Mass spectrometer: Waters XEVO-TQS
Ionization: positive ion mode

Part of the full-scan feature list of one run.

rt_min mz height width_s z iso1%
7.42 144.600 3.0e6 9 - -
7.42 160.025 2.7e6 12 - -
7.44 98.132 3.7e6 40 - -
7.44 99.924 3.5e6 7 - -
7.44 191.323 3.1e6 5 - -
7.44 84.691 3.0e6 9 - -
7.44 149.528 2.9e6 13 - -
7.45 58.449 3.0e6 8 - -
7.45 219.102 2.8e6 10 - -
7.47 144.536 3.3e6 10 - -
7.47 128.214 3.2e6 10 - -
7.47 198.940 2.9e6 11 - -
7.49 87.763 3.2e6 6 - -
7.49 143.511 2.8e6 8 - -
7.50 117.717 3.9e6 35 - -
7.50 283.107 3.7e6 11 - -
7.50 283.171 3.6e6 12 - -
7.50 99.284 3.4e6 20 - -
7.50 104.148 2.9e6 8 - -
7.50 115.733 2.8e6 9 - -
7.50 118.998 2.7e6 6 - -
7.52 115.669 3.2e6 14 - -
7.52 130.006 3.0e6 7 - -
7.52 141.015 2.8e6 16 - -
7.54 87.379 3.3e6 14 - -
7.54 102.100 3.2e6 9 - -
7.54 149.912 3.1e6 5 - -
7.54 218.910 2.6e6 9 - -
7.54 111.317 2.4e6 9 - -
7.55 128.022 4.0e6 103 - -
7.55 123.542 3.9e6 11 - -
7.55 194.012 3.2e6 10 - -
7.55 128.278 3.1e6 8 - -
7.55 115.797 3.1e6 10 - -
7.55 198.684 3.0e6 12 - -
7.57 199.004 4.0e6 38 - -
7.57 97.748 3.9e6 64 - -
7.57 61.201 3.7e6 34 - -
7.57 143.191 3.4e6 26 - -
7.57 97.620 3.2e6 7 - -
7.57 282.659 3.2e6 21 - -
7.57 133.911 3.2e6 10 - -
7.57 117.589 3.1e6 13 - -
7.57 134.103 2.8e6 10 - -
7.59 164.377 3.6e6 17 - -
7.59 145.240 3.6e6 28 - -
7.59 98.196 3.3e6 39 - -
7.60 164.249 3.8e6 31 - -
7.60 115.925 3.8e6 39 - -
7.60 124.182 3.0e6 6 - -
7.62 226.782 3.7e6 16 - -
7.62 227.166 3.6e6 15 - -
7.62 190.619 2.7e6 7 - -
7.62 282.467 2.6e6 10 - -
7.64 127.638 3.3e6 10 - -
7.64 143.703 3.2e6 11 - -
7.64 193.820 3.2e6 6 - -
7.64 84.947 3.0e6 7 - -
7.64 88.019 2.9e6 16 - -
7.65 128.214 3.4e6 7 - -
7.65 123.990 3.3e6 19 - -
7.67 140.823 3.8e6 7 - -
7.67 124.118 2.9e6 14 - -
7.67 142.487 2.8e6 10 - -
7.67 101.716 2.8e6 8 - -
7.67 219.038 2.7e6 16 - -
7.69 300.452 3.8e6 25 - -
7.69 301.220 3.7e6 5 - -
7.69 199.388 3.4e6 10 - -
7.69 119.318 3.3e6 9 - -
7.69 97.556 3.2e6 8 - -
7.70 226.846 3.9e6 21 - -
7.70 118.165 3.6e6 48 - -
7.70 103.892 3.3e6 10 - -
7.70 96.404 3.1e6 18 - -
7.70 194.076 2.9e6 9 - -
7.70 150.104 2.8e6 11 - -
7.70 159.833 2.7e6 5 - -
7.70 140.951 2.4e6 7 - -
7.72 149.848 4.0e6 28 - -
7.72 97.236 3.9e6 23 - -
7.72 226.974 3.9e6 25 - -
7.72 282.915 3.6e6 22 - -
7.72 115.669 3.3e6 11 - -
7.72 150.232 2.8e6 8 - -
7.74 161.369 3.6e6 34 - -
7.74 123.478 3.0e6 9 - -
7.75 159.257 3.6e6 18 - -
7.75 161.433 3.5e6 31 - -
7.75 226.910 3.5e6 7 - -
7.75 58.449 3.1e6 6 - -
7.75 115.989 3.1e6 10 - -
7.75 101.780 2.4e6 11 - -
7.77 133.591 3.4e6 19 - -
7.77 191.323 3.3e6 16 - -
7.77 162.265 3.0e6 12 - -
7.77 143.896 3.0e6 22 - -
7.79 87.891 4.0e6 10 - -
7.79 282.723 3.8e6 28 - -
7.79 115.861 3.7e6 17 - -
7.79 200.220 3.7e6 6 - -
7.79 117.717 3.6e6 28 - -
7.79 165.273 3.0e6 7 - -
7.80 142.231 3.6e6 21 - -
7.80 149.912 3.5e6 11 - -
7.80 133.527 3.3e6 4 - -
7.80 144.600 3.2e6 26 - -
7.82 282.531 3.7e6 25 - -
7.84 121.302 3.7e6 18 - -
7.84 144.152 3.5e6 12 - -
7.84 99.668 3.4e6 13 - -
7.84 218.910 3.4e6 30 - -
7.85 99.284 3.8e6 7 - -
7.85 124.054 3.4e6 18 - -
7.85 99.988 3.4e6 28 - -
7.85 123.670 3.3e6 18 - -
7.85 199.068 3.2e6 21 - -
7.85 133.975 2.9e6 7 - -
7.85 84.947 2.7e6 7 - -
7.87 128.150 4.0e6 80 - -
7.87 145.112 3.8e6 41 - -
7.87 141.399 3.6e6 41 - -
7.89 96.276 3.7e6 16 - -
7.89 116.053 3.7e6 15 - -
7.89 301.220 3.5e6 6 - -
7.89 193.820 3.4e6 7 - -
7.89 143.960 3.1e6 6 - -
7.90 117.845 3.8e6 101 - -
7.90 278.946 2.6e6 10 - -
7.92 149.976 3.3e6 9 - -
7.92 85.011 3.1e6 13 - -
7.92 101.972 3.0e6 7 - -
7.92 119.254 3.0e6 6 - -
7.94 149.720 3.5e6 7 - -
7.94 301.284 3.4e6 11 - -
7.94 143.639 3.3e6 12 - -
7.94 128.214 3.2e6 11 - -
7.94 218.590 3.0e6 20 - -
7.94 129.878 2.9e6 8 - -
7.94 133.719 2.8e6 6 - -
7.95 144.792 3.9e6 45 - -
7.95 111.317 3.3e6 11 - -
7.95 124.118 3.2e6 9 - -
7.95 129.942 3.0e6 6 - -
7.95 190.939 2.6e6 6 - -
7.97 97.684 3.8e6 62 - -
7.99 130.134 3.5e6 12 - -
7.99 143.576 2.5e6 4 - -
8.00 226.718 3.5e6 21 - -
8.00 117.461 3.3e6 17 - -
8.00 133.591 3.1e6 22 - -
8.00 102.100 2.9e6 18 - -
8.00 144.472 2.8e6 13 - -
8.02 115.861 3.5e6 5 - -
8.02 98.260 3.1e6 8 - -
8.02 142.295 2.9e6 15 - -
8.04 142.487 3.5e6 17 - -
8.04 123.734 3.2e6 35 - -
8.04 127.638 3.2e6 9 - -
8.04 227.166 3.0e6 23 - -
8.05 133.783 3.5e6 10 - -
8.05 200.220 3.0e6 14 - -
8.05 179.162 2.7e6 8 - -
8.05 143.703 2.7e6 10 - -
8.05 198.556 2.6e6 8 - -
8.07 87.699 3.5e6 8 - -
8.07 142.551 3.1e6 9 - -
8.09 160.409 3.7e6 14 - -
8.09 61.201 3.4e6 30 - -
8.09 145.112 3.2e6 25 - -
8.09 178.906 3.1e6 13 - -
8.09 226.782 3.1e6 13 - -
8.09 85.139 2.9e6 8 - -
8.10 150.168 3.6e6 15 - -
8.10 198.620 3.3e6 6 - -
8.10 116.117 3.1e6 10 - -
8.10 118.998 3.1e6 5 - -
8.10 198.748 3.0e6 6 - -
8.10 128.278 3.0e6 22 - -
8.10 140.887 2.9e6 14 - -
8.10 140.759 2.6e6 10 - -
8.14 84.755 3.0e6 8 - -
8.15 140.375 3.7e6 14 - -
8.15 87.955 3.4e6 14 - -
8.15 132.695 2.9e6 12 - -
8.19 143.832 3.6e6 7 - -
8.19 226.910 3.4e6 14 - -
8.19 149.912 3.1e6 6 - -
8.19 74.322 3.1e6 9 - -
8.19 117.589 2.7e6 12 - -
8.19 56.080 2.5e6 5 - -
8.20 283.043 3.9e6 24 - -
8.20 98.324 3.5e6 28 - -
8.20 128.214 3.5e6 7 - -
8.22 124.118 3.5e6 45 - -
8.22 132.183 3.4e6 10 - -
8.22 218.782 3.4e6 14 - -
8.22 164.313 2.9e6 10 - -
8.22 88.019 2.8e6 9 - -
8.22 140.951 2.6e6 7 - -
8.24 97.812 3.9e6 62 - -
8.24 115.733 3.7e6 11 - -
8.24 300.452 3.7e6 14 - -
8.24 149.720 3.6e6 11 - -
8.24 144.024 3.3e6 14 - -
8.24 226.846 3.3e6 10 - -
8.24 282.467 3.1e6 11 - -
8.24 190.811 2.9e6 8 - -
8.24 129.750 2.7e6 14 - -
8.25 148.376 3.5e6 21 - -
8.25 127.638 3.2e6 18 - -
8.27 218.654 3.2e6 14 - -
8.27 129.942 3.1e6 9 - -
8.29 301.284 3.7e6 8 - -
8.29 124.054 3.6e6 22 - -
8.29 98.132 3.4e6 38 - -
8.29 140.823 3.4e6 8 - -
8.29 143.960 3.1e6 25 - -
8.29 198.940 3.0e6 12 - -
8.29 193.755 2.7e6 15 - -
8.30 111.317 3.5e6 14 - -
8.32 133.719 3.9e6 6 - -
8.32 198.812 3.8e6 15 - -
8.32 143.127 3.6e6 29 - -
8.32 145.240 3.3e6 7 - -
8.32 118.806 3.2e6 8 - -
8.34 143.191 3.0e6 13 - -
8.34 101.844 2.6e6 5 - -
8.35 218.910 3.7e6 5 - -
8.35 116.117 3.6e6 35 - -
8.35 283.107 3.3e6 6 - -
8.35 140.887 3.3e6 9 - -
8.35 218.717 3.0e6 14 - -
8.35 149.592 2.9e6 7 - -
8.37 115.861 3.3e6 20 - -
8.39 103.828 2.7e6 6 - -
8.40 133.783 2.9e6 7 - -
8.42 143.896 3.5e6 9 - -
8.42 130.006 3.4e6 7 - -
8.42 140.375 3.2e6 7 - -
8.42 115.669 3.1e6 21 - -
8.42 141.015 2.6e6 20 - -
8.42 129.942 2.6e6 10 - -
8.44 98.196 3.5e6 15 - -
8.44 149.848 3.2e6 13 - -
8.44 144.088 3.1e6 6 - -
8.44 101.908 2.6e6 5 - -
8.45 140.951 3.1e6 10 - -
8.45 98.260 3.0e6 7 - -
8.47 128.086 3.9e6 38 - -
8.47 133.847 3.2e6 18 - -
8.47 150.104 3.1e6 7 - -
8.49 102.100 3.4e6 13 - -
8.49 99.924 2.3e6 6 - -
8.50 198.812 3.5e6 15 - -
8.50 145.112 2.7e6 4 - -
8.52 128.214 3.4e6 20 - -
8.52 227.294 2.9e6 13 - -
8.54 127.894 3.4e6 21 - -
8.54 97.620 3.1e6 22 - -
8.54 282.531 2.6e6 9 - -
8.56 164.313 2.6e6 16 - -
8.57 162.201 3.5e6 17 - -
8.57 118.165 3.4e6 17 - -
8.57 59.345 3.3e6 15 - -
8.57 140.695 3.2e6 22 - -
8.57 87.763 2.6e6 17 - -
8.57 149.528 2.3e6 8 - -
8.59 123.926 3.8e6 22 - -
8.59 103.828 3.2e6 8 - -
8.61 97.812 3.8e6 63 - -
8.61 164.377 3.2e6 13 - -
8.61 102.036 3.2e6 7 - -
8.61 100.116 3.2e6 7 - -
8.61 121.302 3.1e6 20 - -
8.61 198.620 2.8e6 8 - -
8.61 118.870 2.4e6 6 - -
8.62 117.589 3.6e6 9 - -
8.62 103.892 3.1e6 7 - -
8.62 87.891 2.6e6 7 - -
8.64 130.070 3.2e6 23 - -
8.64 199.388 2.8e6 26 - -
8.64 60.497 2.7e6 12 - -
8.66 123.606 3.9e6 4 - -
8.66 116.053 3.8e6 30 - -
8.66 98.324 3.4e6 20 - -
8.66 218.974 3.2e6 23 - -
8.66 219.038 3.1e6 16 - -
8.66 143.768 2.9e6 12 - -
8.66 133.719 2.5e6 6 - -
8.67 61.201 3.1e6 6 - -
8.67 99.860 2.8e6 9 - -
8.67 115.733 2.7e6 6 - -
8.67 130.006 2.5e6 7 - -
8.67 144.152 2.4e6 8 - -
8.69 143.576 3.5e6 20 - -
8.69 144.536 3.5e6 22 - -
8.69 117.525 3.4e6 13 - -
8.69 140.375 3.3e6 18 - -
8.69 142.487 3.1e6 12 - -
8.71 178.586 3.3e6 4 - -
8.71 118.229 3.0e6 17 - -
8.71 219.102 2.7e6 14 - -
8.71 150.168 2.7e6 13 - -
8.71 84.883 2.5e6 8 - -
8.72 150.104 3.6e6 29 - -
8.72 56.080 2.9e6 6 - -
8.72 178.778 2.9e6 11 - -
8.74 184.283 3.9e6 61 - -
8.74 227.038 3.7e6 48 - -
8.74 162.265 3.4e6 14 - -
8.74 115.861 3.1e6 12 - -
8.74 116.309 2.7e6 10 - -
8.74 61.265 2.6e6 8 - -
8.77 141.399 3.9e6 71 - -
8.77 98.004 3.8e6 7 - -
8.77 127.638 3.6e6 20 - -
8.79 96.468 3.8e6 20 - -
8.79 226.974 3.0e6 11 - -
8.81 99.796 3.3e6 12 - -
8.81 149.848 3.1e6 19 - -
8.81 115.797 3.0e6 37 - -
8.82 87.379 3.8e6 12 - -
8.82 58.449 3.1e6 18 - -
8.84 148.376 3.0e6 12 - -
8.84 104.084 2.8e6 11 - -
8.84 134.039 2.8e6 11 - -
8.86 129.814 3.0e6 9 - -
8.86 129.686 2.9e6 8 - -
8.87 283.107 4.0e6 29 - -
8.87 102.100 3.4e6 8 - -
8.87 118.742 3.0e6 16 - -
8.87 282.787 2.8e6 5 - -
8.89 198.684 3.9e6 9 - -
8.89 129.750 2.8e6 9 - -
8.89 101.844 2.6e6 12 - -
8.89 99.924 2.6e6 7 - -
8.91 226.910 3.5e6 26 - -
8.91 116.181 2.7e6 9 - -
8.92 149.656 3.3e6 7 - -
8.94 115.989 3.9e6 9 - -
8.94 200.220 3.7e6 51 - -
8.94 98.132 3.6e6 13 - -
8.94 97.556 3.4e6 12 - -
8.94 61.201 3.1e6 6 - -
8.94 144.472 3.1e6 7 - -
8.96 88.147 3.2e6 9 - -
8.97 133.911 3.6e6 15 - -
8.97 226.718 2.9e6 10 - -
8.99 194.012 3.8e6 5 - -
8.99 301.220 3.6e6 64 - -
8.99 118.934 3.5e6 6 - -
8.99 118.998 2.8e6 7 - -
9.01 124.054 3.9e6 14 - -
9.01 121.302 2.9e6 15 - -
9.01 193.628 2.8e6 7 - -
9.01 219.166 2.5e6 9 - -
9.01 133.975 2.5e6 14 - -
9.02 149.912 3.1e6 22 - -
9.02 128.278 3.0e6 21 - -
9.02 141.015 2.9e6 20 - -
9.02 87.955 2.8e6 8 - -
9.04 143.127 3.8e6 34 - -
9.04 115.861 3.8e6 18 - -
9.04 128.150 3.3e6 14 - -
9.04 128.214 3.1e6 15 - -
9.04 149.720 3.0e6 7 - -
9.04 123.606 2.8e6 7 - -
9.06 282.787 3.8e6 40 - -
9.06 282.595 3.5e6 12 - -
9.06 149.784 3.1e6 7 - -
9.06 198.940 2.7e6 13 - -
9.07 282.659 3.9e6 85 - -
9.07 100.116 2.9e6 7 - -
9.07 179.162 2.9e6 6 - -
9.09 199.068 3.8e6 14 - -
9.09 123.798 3.8e6 24 - -
9.09 282.851 3.6e6 21 - -
9.09 180.378 3.6e6 20 - -
9.09 218.974 3.2e6 16 - -
9.09 149.272 3.0e6 6 - -
9.11 115.925 3.5e6 16 - -
9.11 178.778 2.8e6 12 - -
9.12 161.561 4.0e6 36 - -
9.12 142.487 3.6e6 14 - -
9.12 74.322 3.0e6 20 - -
9.12 98.196 2.9e6 8 - -
9.12 199.388 2.9e6 19 - -
9.12 58.449 2.8e6 14 - -
9.16 144.024 3.5e6 23 - -
9.16 116.053 2.9e6 13 - -
9.16 60.497 2.9e6 11 - -
9.16 110.485 2.5e6 4 - -
9.17 97.940 4.0e6 18 - -
9.17 129.814 3.5e6 7 - -
9.17 103.956 3.4e6 6 - -
9.17 148.376 3.3e6 17 - -
9.17 144.536 3.2e6 10 - -
9.17 97.748 2.8e6 9 - -
9.17 300.388 2.5e6 6 - -
